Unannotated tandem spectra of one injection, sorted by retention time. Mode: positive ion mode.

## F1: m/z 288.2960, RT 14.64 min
        mz         RA
   70.0687         36
   71.0752          5
   71.0884          7
   85.1041          9
   88.0793        100
  105.0713          4
  106.0690          5
  106.0897         86
  107.0928          6
  124.0906          5
  131.0739          6
  158.0978          8
  170.1062          5
  172.1159          7
  180.1461          6
  182.1003          6
  196.1183          4
  197.1234         21
  198.1323         14
  204.1331          4
  239.2223          4
  241.0847          5
  267.0054          4
  267.1486          4
  268.1581          8
  269.1679          6
  271.1449          6
  288.2991         50

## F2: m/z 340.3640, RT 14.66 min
        mz         RA
   69.0761          2
   70.0766          2
   71.0885          3
   74.0628          3
   77.0410          2
   79.0637          3
   83.0481          4
   83.0910          7
   85.0678          3
   88.0796         40
   89.0828          8
   93.0734          7
   95.0886          2
   97.1034          4
  100.0797          3
  102.0943         43
  103.0983          4
  116.1116         13
  117.1088          6
  125.1004          3
  132.1071          2
  151.1433          3
  172.1711          4
  200.2069          3
  214.2222          3
  228.2415          2
  243.2664          4
  340.3621        100

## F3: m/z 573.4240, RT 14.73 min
        mz         RA
  253.0317          1
  287.1684          5
  288.1750          2
  303.1634          2
  323.1841          3
  345.2098         30
  346.2134          4
  382.0953          1
  384.1028          1
  573.4220        100

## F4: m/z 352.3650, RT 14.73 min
        mz         RA
   70.0716          1
   84.0832          1
   86.0999         25
   87.1031          2
  110.0984          1
  112.0772          1
  140.1130          1
  142.1256          1
  156.1417          1
  170.9849          1
  352.3641        100

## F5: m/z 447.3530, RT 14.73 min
        mz         RA
   73.0487          4
   86.1068          5
  121.0325          7
  122.0368          2
  132.9940          2
  147.0742          3
  149.0283         58
  149.0700          4
  150.0284         12
  151.0407          5
  152.1287          4
  177.0577          5
  191.0068          2
  207.0456          2
  209.0352          3
  233.1275          2
  238.1511          3
  258.1711          5
  321.2059          8
  321.2224          3
  325.9949          3
  326.9888          4
  351.6754          2
  388.1017          6
  402.2335          2
  447.3519        100

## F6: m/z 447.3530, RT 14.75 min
        mz         RA
   73.0496          5
   74.0525          2
  107.0861          2
  118.1367          4
  131.0394          2
  147.0711          4
  148.0724          3
  149.0285         21
  149.0541          2
  149.0686          2
  163.0387          2
  172.1590          2
  191.0047          2
  193.9810          1
  207.0315          5
  207.0510          4
  209.0146          2
  209.0358          3
  220.9857          3
  306.1346          2
  321.2105         13
  326.0013          2
  328.9833          2
  360.3358          2
  364.1034          2
  415.2292          4
  435.7766          2
  447.3518        100

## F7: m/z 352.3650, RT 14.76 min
        mz         RA
   69.0734          1
   86.0997         28
   87.0983          1
  112.0780          1
  140.1090          2
  142.1268          2
  156.1394          2
  212.0061          2
  213.0033          1
  250.9727          1
  268.9817          1
  352.3640        100

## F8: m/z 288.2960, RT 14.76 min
        mz         RA
   70.0674         23
   84.0639          6
   84.0849          6
   88.0797        100
  105.0713          3
  106.0897         83
  117.0746          3
  121.0930          8
  140.1456          4
  144.0802          3
  145.0737          3
  147.0855          3
  150.0659          5
  161.0873         11
  172.0845          4
  173.0598          3
  236.1366          4
  248.9772          8
  270.2896         19
  271.2807          5
  282.1284          4

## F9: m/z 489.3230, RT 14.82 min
        mz         RA
  130.9951          5
  132.0028         31
  133.1046          5
  134.0004          7
  135.1225          6
  185.0429          4
  197.0417         20
  198.0510         18
  199.0543         32
  200.0655         69
  201.0641         11
  202.0659         22
  215.0538          4
  265.1075         10
  266.1110          4
  267.1187         11
  269.1225          4
  281.1397          4
  333.1695          5
  351.1820          4
  447.3533         37
  448.1586          4
  448.3558         13
  471.3125        100
  472.3163         26
  473.3106         43
  474.3165          9
  489.3241         34

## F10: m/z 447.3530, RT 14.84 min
        mz         RA
   73.0492         13
   74.0508          6
   95.0918          3
  109.1084          6
  119.0895          6
  121.0408          9
  146.9434          5
  147.0676         16
  148.0619          3
  149.0266          6
  149.0485          7
  150.0521          4
  151.0781          3
  207.0338          4
  208.0401          8
  209.0405          8
  210.9695          5
  228.0328          5
  251.9727          4
  313.0629          4
  316.6923          3
  321.2095         28
  325.9991          4
  326.9899         15
  343.0186          5
  406.1253          4
  434.2380          4
  447.3553        100

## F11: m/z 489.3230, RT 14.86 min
        mz         RA
  130.9932          4
  132.0027          9
  134.0008          6
  197.0431          8
  198.0498          7
  199.0564          8
  200.0651         32
  201.0645          7
  202.0652         10
  265.1065          3
  267.1198          6
  321.2099          6
  447.3523        100
  448.3567         49
  449.3615          7
  471.3133         43
  472.3159          9
  473.3110         18
  489.3259         15

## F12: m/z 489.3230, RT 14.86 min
        mz         RA
  132.0023          6
  133.9991          4
  197.0410          5
  198.0504          4
  199.0536          9
  200.0665         16
  201.0569          4
  202.0654          7
  267.1174          5
  321.2126          5
  447.3515        100
  448.1653          3
  448.3560         41
  449.3601          5
  471.3112         30
  472.3154          9
  473.3144          7
  474.3137          4
  489.3212         10

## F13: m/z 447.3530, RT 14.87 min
        mz         RA
  129.0772          3
  147.0704          8
  149.0206          6
  149.0389          3
  166.0970          2
  171.1142          3
  191.0030          2
  193.0094          3
  199.1333          2
  207.0370          7
  208.0247          2
  208.0336          2
  209.0363          6
  225.0504          3
  248.9972          5
  284.0464          2
  321.2104         10
  322.2133          5
  324.9870          4
  325.9909          6
  326.9867          7
  327.9859          3
  343.0223          2
  360.3232          5
  364.1007          3
  406.1319          3
  420.2622          2
  447.3505        100

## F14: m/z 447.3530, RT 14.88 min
        mz         RA
   73.0500         15
   91.0580          4
  105.0721          3
  116.0567         15
  147.0686         25
  148.0634          6
  148.0785          3
  149.0254          4
  149.0511          6
  149.0699          6
  150.0628          5
  151.0479          3
  167.1130          2
  174.1399          5
  192.0133          4
  207.0354         11
  209.0301          8
  251.9494          3
  266.0094          3
  268.0039          4
  321.2112          7
  325.9726          3
  327.0017          3
  344.0167          4
  406.1083          3
  406.1292          3
  413.7471          3
  447.3543        100

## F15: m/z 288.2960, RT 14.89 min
        mz         RA
   57.0725          4
   68.0507          4
   70.0667         33
   72.0842          6
   85.1043          8
   88.0788         50
   90.0877          4
  106.0895        100
  107.9930          5
  145.0119          4
  152.0988          4
  163.0188          4
  166.1120          4
  166.9748          4
  168.0859          6
  170.1002          5
  171.1109          4
  178.9804          4
  178.9989          5
  192.9556          4
  204.8883          5
  205.0001          5
  248.1590          6
  252.9540          5
  255.1132          4
  255.1678          4
  270.2862         10
  288.2946         71

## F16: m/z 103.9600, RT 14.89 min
        mz         RA
   51.0199        100
   65.0402         43
   77.0416         98
   78.0380         47
   79.0437         45
   92.0521         67

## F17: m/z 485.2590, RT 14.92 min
        mz         RA
  130.9959          4
  132.0037          4
  186.0514         29
  187.0536          5
  188.0488         10
  200.0660         13
  201.0619          4
  202.0636          4
  321.1713          9
  323.1856         97
  324.1892         14
  325.1844         38
  326.1910          4
  447.3521        100
  485.2531          5

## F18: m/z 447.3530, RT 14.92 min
        mz         RA
   73.0509         15
   74.0525          5
   75.0512          3
  139.0764          3
  141.9846          2
  147.0708         20
  148.0688          6
  149.0466          6
  149.0644          3
  150.0533          3
  158.0995          6
  179.0679          3
  199.1355          3
  207.0350         11
  208.0402         11
  209.0380          3
  210.0399          3
  255.1577          5
  267.0150          6
  268.9973          3
  321.2216          7
  325.9862          3
  326.0038          3
  326.9901          7
  341.0180          3
  343.0276         17
  381.2209          3
  447.3528        100

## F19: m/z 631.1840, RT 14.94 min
        mz         RA
  186.0511          3
  321.1708         16
  323.1856        100
  485.2567         54

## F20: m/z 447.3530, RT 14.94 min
        mz         RA
   73.0492         10
   74.0493          2
   88.0266          3
  111.0824          4
  115.0590          2
  132.0043          2
  147.0689         19
  148.0685          6
  148.1154          2
  149.0481          9
  149.0673          5
  150.0487          7
  151.0456          5
  174.1267          4
  208.0322          3
  225.0471          4
  227.0300          3
  252.9707          2
  283.0532          2
  322.2072          4
  326.9937          5
  343.0205          5
  346.2449          5
  360.0400          2
  360.3392          3
  401.2530          3
  406.1094          3
  447.3531        100

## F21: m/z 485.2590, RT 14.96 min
        mz         RA
  130.9951          5
  186.0517         27
  187.0552          4
  188.0498          8
  200.0668          7
  321.1723          9
  323.1853        100
  324.1903         14
  325.1844         40
  326.1891          4
  447.3528         90
  485.2581          4

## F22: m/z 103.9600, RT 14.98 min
        mz         RA
   66.0443         17
   78.0412         23
   92.0500         16
   92.0592         24
   93.0582        100

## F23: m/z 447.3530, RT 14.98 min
        mz         RA
   73.0480         11
   77.0456          2
   88.0267          3
  108.0805          5
  147.0703          8
  148.0744          6
  149.0513          7
  149.0704          5
  174.1333          8
  187.0393          3
  192.0073          4
  207.0421         13
  208.0369          3
  225.0418          5
  251.9695          3
  251.9887          4
  264.1143          2
  267.0254          8
  320.9952          3
  321.2151          8
  325.9931          5
  341.0246          5
  342.0284          3
  343.0199          4
  374.0865          4
  388.0958          4
  432.2382          3
  447.3519        100

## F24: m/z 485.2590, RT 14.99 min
        mz         RA
  130.9959          4
  132.0012          3
  186.0520         17
  187.0546          4
  188.0506          5
  200.0662          8
  321.1693          6
  323.1855         59
  324.1858          8
  325.1867         22
  447.3539        100

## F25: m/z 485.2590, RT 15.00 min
        mz         RA
  186.0508         12
  200.0669          4
  321.1722          4
  323.1856         36
  324.1926          5
  325.1815         14
  447.3514        100
  485.2548          4

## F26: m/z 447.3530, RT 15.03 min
        mz         RA
   73.0494         14
   75.0453          4
  142.0646          6
  147.0680         25
  148.0682         15
  149.0478         17
  149.0656          7
  150.0544          5
  151.0423          9
  189.0973          6
  207.0367         13
  207.0765          4
  208.0422          9
  209.0389          6
  211.0249          9
  242.0607          6
  265.0259          6
  268.9958         19
  321.2011          6
  322.2109          7
  326.9806         10
  326.9969          6
  327.9825         11
  341.0078          5
  343.0234         16
  372.2690          8
  428.1111          4
  447.3518        100

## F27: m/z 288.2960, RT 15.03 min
        mz         RA
   68.0591          6
   70.0682         23
   71.0851         19
   88.0193         13
   88.0789        100
   89.0811         16
   90.0126          5
  106.0902         60
  107.0878          5
  109.0705          5
  135.0345          6
  141.0734          6
  146.1030          5
  148.0648          6
  164.1049         22
  168.0933          5
  187.0965          8
  212.1397          8
  221.1047          6
  222.9438          9
  248.9925         20
  250.9821         22
  254.2014          6
  257.1249          6
  270.2835         29
  271.2853          5
  272.1611          6
  288.2981         71

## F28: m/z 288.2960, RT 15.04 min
        mz         RA
   68.0522          4
   70.0701         49
   84.0825          4
   85.1030          4
   88.0786         57
   89.0832         11
  102.1000          4
  102.1308          7
  106.0901        100
  106.1352          9
  107.0942          4
  117.0600          5
  119.0873         12
  124.0950          4
  132.0863         11
  149.0714          4
  150.0844          4
  178.9702          4
  192.0844         10
  192.9889          4
  220.9641          4
  230.0994          4
  245.0926          4
  245.2779          6
  248.9977          8
  250.9708         12
  250.9980          6
  270.2810         15

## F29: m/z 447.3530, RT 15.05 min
        mz         RA
   73.0505         20
   97.1062          7
  132.9950          4
  147.0727         21
  148.0716          8
  149.0274          7
  149.0438          7
  150.0650          4
  151.0453          4
  156.0808          4
  174.1231          4
  207.0356          8
  209.0281          7
  211.0193          9
  268.9958          7
  273.9549          5
  320.0023          5
  321.1918          4
  325.9918         12
  326.9829         10
  340.2162          6
  343.0165          5
  370.2542          4
  401.2761          5
  406.1182          7
  407.1220          7
  432.2664          4
  447.3525        100

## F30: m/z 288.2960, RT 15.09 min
        mz         RA
   62.9577          8
   68.0562          4
   70.0679         47
   71.0897         18
   74.1016          5
   86.0658          5
   88.0792        100
   89.0836         13
  103.1018          4
  106.0904         62
  106.1181          5
  107.0928          4
  128.0594          6
  132.0873          8
  132.9904          9
  145.0965          4
  177.1118          4
  197.8027          4
  200.1104          5
  206.0150          9
  222.9572          5
  229.1757          4
  241.0925          4
  259.2308          5
  261.1502          5
  275.1734          5
  276.1712          5
  288.2958         68

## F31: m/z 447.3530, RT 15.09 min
        mz         RA
   73.0499         22
  144.1023          7
  147.0722         18
  156.0821          6
  173.1252          6
  177.0546         10
  183.9878          6
  191.0099          8
  193.0064          6
  200.0064          6
  207.0277          7
  209.0116         10
  209.0380          8
  282.1349         12
  292.0985          6
  325.8776         12
  325.9907          9
  328.0129          6
  333.2013          8
  337.0205          7
  342.0240          6
  345.2040          6
  359.3138          7
  376.0589         20
  397.1636          6
  402.2704          6
  406.1122         28
  447.3521        100

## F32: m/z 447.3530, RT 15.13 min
        mz         RA
   73.0472         17
   88.9967          6
  107.0882          5
  141.9830          5
  147.0656          7
  147.0759          5
  149.0255         19
  149.0645          8
  151.0477          7
  174.0160         13
  184.1278          5
  190.0927          5
  199.1405         10
  209.0377          8
  226.2599          8
  242.0520         13
  267.0295          7
  324.9776          8
  325.9877         10
  326.9928         10
  384.1801          5
  388.3260          6
  401.2613          5
  401.8295          5
  406.0998          7
  406.1339          7
  432.1068          5
  447.3564        100

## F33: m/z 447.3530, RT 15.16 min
        mz         RA
   73.0500         17
   91.0600         14
  121.1093          5
  147.0717         27
  147.0919          7
  149.0258         77
  149.0497          8
  150.0369          8
  150.0610         16
  167.0207         15
  174.1236         11
  174.1332          9
  200.0087          6
  207.0322         10
  208.0477          7
  209.0314          9
  229.0095          5
  242.0559         15
  265.0924          7
  267.9982         13
  326.9915         10
  327.9837          5
  343.0277         12
  358.2088          5
  363.0636          8
  406.0999          5
  406.1138          6
  447.3472        100

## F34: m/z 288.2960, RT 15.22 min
        mz         RA
   68.0507          4
   70.0694         29
   71.0706          5
   88.0789         76
   89.0789         12
   89.0864          8
   95.9977          5
  100.9603          4
  102.0928          9
  106.0884        100
  134.0768          4
  144.0488          4
  150.9977          5
  151.1302          5
  166.8700          4
  175.0967          4
  191.0973          9
  194.1393          5
  196.1183          5
  204.0904          4
  205.0286          4
  216.1100          6
  249.0033          9
  257.1118          5
  260.1275          4
  262.1403          7
  270.2855         23
  278.1636          5

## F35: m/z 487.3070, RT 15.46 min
        mz         RA
  130.9953          7
  132.0024         19
  132.9913          3
  134.0010          7
  145.0092          3
  145.9840          8
  146.9912          6
  171.0264         13
  186.0505          7
  199.0571          5
  200.0665         35
  201.0187          4
  201.0592          3
  202.0643         13
  213.0382         44
  214.0457         81
  215.0409         27
  216.0448         29
  267.1230          8
  268.1230          2
  269.1161          4
  281.1016          6
  282.1078          6
  284.1118          4
  349.1633          3
  351.1723          3
  487.3070        100

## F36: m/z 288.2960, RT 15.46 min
        mz         RA
   57.0722          7
   62.9295          6
   70.0639         11
   70.0714         12
   71.0925          4
   82.0687          5
   85.1067          4
   88.0800        100
  102.0971          6
  106.0897         82
  107.0656          6
  131.0652          4
  133.0996          4
  137.0767          5
  139.8488          4
  140.0649          6
  144.0855          4
  150.0744          4
  156.1447          4
  178.1209          5
  205.0655          4
  244.1627         15
  250.9445          5
  250.9693         10
  270.2700          5
  270.2957          9
  271.3007         10
  288.2968         58

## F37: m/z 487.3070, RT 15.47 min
        mz         RA
  130.9954          6
  132.0032         22
  132.9912          3
  134.0005          4
  145.0098          4
  145.9825          5
  146.9919          7
  171.0269         10
  173.0284          4
  186.0500          5
  199.0554          3
  200.0667         53
  201.0614          6
  202.0627         13
  213.0391         47
  214.0462         93
  215.0386         24
  216.0447         34
  227.0511          3
  267.1235         11
  269.1222          4
  281.1036          8
  282.1100          9
  349.1623          6
  419.2457          4
  487.3091        100

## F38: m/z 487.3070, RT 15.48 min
        mz         RA
  107.0871          4
  130.9954          9
  132.0022         18
  134.0019          8
  145.9831          8
  147.0048          4
  169.0065          3
  171.0266         12
  173.0269          4
  185.0420          3
  186.0484          7
  199.0211          4
  199.0602          4
  200.0669         46
  201.0654         10
  202.0638         19
  213.0382         36
  214.0466         73
  215.0423         17
  216.0445         28
  267.1229          8
  281.1042          7
  282.1103         11
  283.1066          5
  295.1161          3
  349.1638          7
  351.1796          6
  487.3089        100

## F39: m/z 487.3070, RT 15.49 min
        mz         RA
  130.9977         10
  132.0028         20
  133.0038          5
  133.9989          5
  145.0106          4
  145.9797         10
  146.9913          4
  171.0248          8
  173.0291         10
  175.0056          4
  185.0428          5
  197.0406          6
  199.0253          9
  199.0473          6
  200.0666         54
  201.0714          6
  202.0663         13
  213.0379         42
  214.0454         94
  215.0411         21
  216.0461         27
  268.1279          4
  269.1241          6
  281.1054          4
  282.0992          5
  283.1063          5
  471.3099          4
  487.3085        100

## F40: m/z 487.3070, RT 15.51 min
        mz         RA
  130.9938          5
  132.0025         26
  134.0016          8
  145.0137          7
  145.9821          9
  146.9892          8
  148.9944          7
  171.0250         13
  186.0492          4
  188.0472          4
  199.0612         10
  200.0670         34
  201.0623          6
  202.0665         12
  213.0392         25
  214.0472         67
  215.0467         31
  216.0455         38
  267.1233         10
  281.0970          6
  282.1048          5
  349.1676         10
  349.2067          5
  351.1766          7
  418.2197          4
  419.2475          6
  468.2706          5
  487.3070        100

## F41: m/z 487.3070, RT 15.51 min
        mz         RA
  130.9942         14
  132.0014         49
  133.9999         13
  145.0024         10
  145.9855         10
  148.9922         15
  158.9878         10
  171.0286         18
  173.0074         12
  183.0277          9
  199.0558         18
  200.0664         91
  201.0759          7
  202.0681         11
  210.1325          7
  213.0395         31
  213.0721         20
  214.0452         67
  215.0471         35
  216.0412         22
  216.0649         38
  267.1201         20
  268.1254          8
  281.1085         20
  349.1742          7
  351.1968         10
  485.2736          7
  487.3077        100

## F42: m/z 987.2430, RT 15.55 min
        mz         RA
  291.2360          1
  677.4763          1
  985.2458          1
  985.7405          1
  987.2393        100

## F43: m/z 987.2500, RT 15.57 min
        mz         RA
  291.2362          1
  677.4893          1
  678.4954          1
  693.4861          1
  985.2714          1
  985.7177          1
  987.2419        100

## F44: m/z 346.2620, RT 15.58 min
        mz         RA
  109.0121          4
  136.0270          2
  148.0263          3
  149.0331         46
  150.0390         12
  162.0408         25
  163.0466          4
  176.0574          2
  346.2630        100

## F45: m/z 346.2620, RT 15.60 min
        mz         RA
  109.0132          3
  117.0623          2
  136.0244          3
  148.0259          2
  149.0328         39
  150.0391          8
  151.0310          1
  162.0410         22
  163.0447          3
  260.1477          1
  346.2617        100

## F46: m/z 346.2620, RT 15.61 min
        mz         RA
  109.0150          2
  117.0607          2
  136.0240          4
  148.0268          3
  149.0331         43
  150.0383          9
  151.0406          2
  162.0406         27
  163.0482          2
  174.1315          2
  211.0096          2
  346.2634        100

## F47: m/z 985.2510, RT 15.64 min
        mz         RA
  147.0710          1
  281.0564          1
  283.0553          1
  291.2381          1
  343.0213          1
  677.4943          2
  678.4907          1
  985.2487        100

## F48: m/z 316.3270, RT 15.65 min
        mz         RA
   70.0679         35
   85.1018          8
   85.1083          7
   88.0781        100
  106.0879         41
  108.0673         10
  117.9618          5
  122.1049          9
  131.0493          4
  136.1158          4
  144.0861          6
  180.1491          6
  181.1004          5
  192.9850          4
  205.1424          7
  208.1126          6
  213.1209         11
  214.1630          5
  216.0781          5
  220.0923          6
  223.0740          7
  244.1043          6
  255.1257          5
  272.1367          5
  272.3067         11
  299.3225          7
  301.1481          4
  316.3286         54

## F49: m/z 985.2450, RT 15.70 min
        mz         RA
  221.0891          1
  223.0896          1
  281.0569          1
  291.2387          1
  343.0211          1
  677.4875          1
  678.4896          1
  983.6817          1
  985.2474        100

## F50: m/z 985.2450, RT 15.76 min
        mz         RA
  149.0495          1
  221.0939          1
  677.4896          1
  985.2484        100

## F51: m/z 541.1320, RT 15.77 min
        mz         RA
  541.1293        100
  541.1917          1

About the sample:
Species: Bacillus velezensis
Instrument: Xevo G2 Q-Tof
Preparation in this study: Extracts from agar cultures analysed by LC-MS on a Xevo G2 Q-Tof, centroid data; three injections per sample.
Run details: medium: PDA; treatment: monoculture (no co-culture partner)
Title: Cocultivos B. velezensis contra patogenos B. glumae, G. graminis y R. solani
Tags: coculture
Accession: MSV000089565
